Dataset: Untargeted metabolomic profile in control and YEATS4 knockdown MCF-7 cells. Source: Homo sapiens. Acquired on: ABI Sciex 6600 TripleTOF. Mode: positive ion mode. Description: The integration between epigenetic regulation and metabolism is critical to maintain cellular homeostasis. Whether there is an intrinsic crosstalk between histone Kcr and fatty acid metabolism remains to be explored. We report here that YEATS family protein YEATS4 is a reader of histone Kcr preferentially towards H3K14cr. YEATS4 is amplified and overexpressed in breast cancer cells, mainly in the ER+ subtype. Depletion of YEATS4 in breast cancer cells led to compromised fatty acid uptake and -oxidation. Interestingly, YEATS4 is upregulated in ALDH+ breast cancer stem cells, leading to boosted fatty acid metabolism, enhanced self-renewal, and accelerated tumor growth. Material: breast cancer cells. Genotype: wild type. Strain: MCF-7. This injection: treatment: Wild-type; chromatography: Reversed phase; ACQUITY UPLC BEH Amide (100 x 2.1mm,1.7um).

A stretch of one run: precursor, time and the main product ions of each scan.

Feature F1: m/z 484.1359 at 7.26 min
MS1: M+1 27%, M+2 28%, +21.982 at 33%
60.0467(33) 71.0665(33) 80.9059(33)
110.0759(33) 134.0335(33) 144.0511(33)
148.0662(33) 177.0450(67) 180.8821(33)
209.0018(67) 211.0221(67) 213.1363(33)
224.0713(33) 231.0588(33) 235.0256(67)
240.1051(33) 271.1089(67) 272.1419(100)
275.7939(33) 355.0875(67) 369.2404(100)
484.1371(67)

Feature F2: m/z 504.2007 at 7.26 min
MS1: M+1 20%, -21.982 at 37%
70.0689(2) 74.0302(2) 116.0498(2)
134.0514(2) 136.0669(5) 143.0358(2)
145.0683(5) 147.0845(2) 156.0529(2)
184.0810(2) 199.7683(2) 200.1319(2)
206.9144(2) 213.1343(5) 223.0648(2)
289.1023(16) 310.1959(5) 358.1395(10)
389.1701(18) 413.1925(5) 486.2762(5)
504.2023(100)

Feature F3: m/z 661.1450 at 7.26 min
123.0545(60) 136.0652(60) 185.1293(20)
210.8874(20) 231.1272(20) 234.0893(20)
247.1065(40) 250.1090(20) 256.0988(20)
264.1039(20) 266.1061(20) 279.8770(20)
286.1064(20) 292.8300(20) 305.9089(20)
327.1157(20) 348.0886(40) 415.0429(40)
428.0676(60) 504.2023(100) 539.0978(60)
661.1448(60)

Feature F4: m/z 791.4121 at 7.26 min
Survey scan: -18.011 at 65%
42.9631(11) 87.0703(11) 119.9563(11)
136.0619(11) 167.0802(11) 197.1628(11)
224.1071(11) 226.1271(11) 238.7547(11)
331.9322(11) 368.3470(11) 396.0901(11)
422.2950(11) 428.0646(21) 457.3617(11)
526.2535(11) 564.4227(11) 569.6265(11)
599.9490(11) 647.1126(21) 661.3364(43)
791.4182(100)

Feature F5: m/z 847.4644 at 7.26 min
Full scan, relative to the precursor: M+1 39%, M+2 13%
135.0213(1) 137.0457(1) 146.9243(1)
169.1045(3) 170.0342(1) 199.0578(1)
246.8812(1) 270.8012(1) 298.2199(1)
309.3030(1) 309.8618(3) 346.3785(1)
371.4012(1) 375.2680(1) 412.7641(1)
472.9497(1) 493.1367(3) 509.9906(1)
585.1160(1) 587.0043(1) 791.4420(3)
847.4625(100)

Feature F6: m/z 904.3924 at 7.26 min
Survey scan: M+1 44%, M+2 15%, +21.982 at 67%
60.8904(4) 186.0751(4) 187.1233(4)
188.1860(4) 195.8074(4) 201.0176(4)
204.0999(4) 231.1229(4) 248.1393(63)
265.0892(4) 292.1186(16) 366.1709(12)
433.1945(12) 451.2121(100) 454.1724(8)
594.2587(8) 613.2925(20) 657.2623(46)
783.2200(8) 847.4830(48) 886.3353(8)
904.3966(43)

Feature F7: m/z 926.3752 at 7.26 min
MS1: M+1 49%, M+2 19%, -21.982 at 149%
238.0798(3) 245.8313(3) 248.1415(7)
254.0204(3) 292.1090(3) 317.7811(3)
319.7860(3) 320.9003(3) 335.1096(3)
346.0543(3) 356.9756(3) 381.7727(3)
433.1887(7) 451.2091(10) 613.2716(10)
635.2589(10) 657.2443(13) 766.7998(7)
904.3839(10) 904.5192(7) 920.4600(7)
926.3876(100)

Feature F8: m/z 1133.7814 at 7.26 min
70.0677(40) 221.9998(20) 226.1377(20)
227.1363(20) 262.7513(20) 272.1720(80)
364.8114(40) 389.1756(40) 470.2518(80)
488.2585(40) 497.2837(80) 498.2934(40)
568.3325(80) 699.3644(40) 812.4791(40)
913.4764(40) 926.3919(100) 926.5331(40)
926.6700(40) 1110.5938(40) 1131.2163(40)
1131.7788(40)

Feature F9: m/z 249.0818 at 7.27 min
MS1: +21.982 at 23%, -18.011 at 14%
43.0201(13) 70.0323(32) 71.0498(6)
72.0853(19) 73.0875(25) 74.0264(25)
78.0406(6) 82.0322(6) 84.0853(6)
88.0420(100) 96.0463(13) 97.0475(13)
98.0274(13) 99.0038(6) 100.0005(6)
112.0827(6) 116.0344(6) 124.0463(25)
126.0184(13) 134.0480(13) 143.0457(13)
150.0253(25)

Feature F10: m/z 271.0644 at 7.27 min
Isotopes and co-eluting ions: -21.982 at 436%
57.0700(100) 70.0288(50) 71.0166(100)
73.0887(50) 88.0420(100) 94.9997(50)
97.0627(50) 110.0801(100) 116.0359(50)
123.0574(50) 124.0337(50) 128.8614(50)
135.1158(50) 147.9839(50) 149.0869(50)
150.0752(50) 152.0790(50) 190.9216(50)
212.1441(50) 219.0963(50) 225.2211(50)
226.1289(50)

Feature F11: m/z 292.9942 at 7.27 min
59.0499(100) 70.0652(100) 72.0853(100)
85.0313(50) 88.0275(50) 89.0616(50)
95.0285(50) 99.0584(50) 110.0742(100)
115.0450(50) 138.0773(50) 153.0667(100)
155.0675(50) 160.0597(50) 168.0514(50)
177.0035(100) 189.0330(43) 206.0699(50)
209.1417(50) 232.9550(50) 249.2026(50)
266.1561(50)

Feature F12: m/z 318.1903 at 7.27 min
46.0662(27) 56.0385(14) 62.9125(14)
70.0664(41) 71.0652(14) 72.0805(27)
81.0348(14) 88.0776(14) 99.0472(14)
104.0517(14) 109.0078(14) 110.0683(14)
116.0753(27) 148.0830(27) 158.0958(27)
159.0762(27) 190.1049(27) 195.0782(27)
203.1550(100) 204.1457(27) 246.1968(27)
273.1671(27)
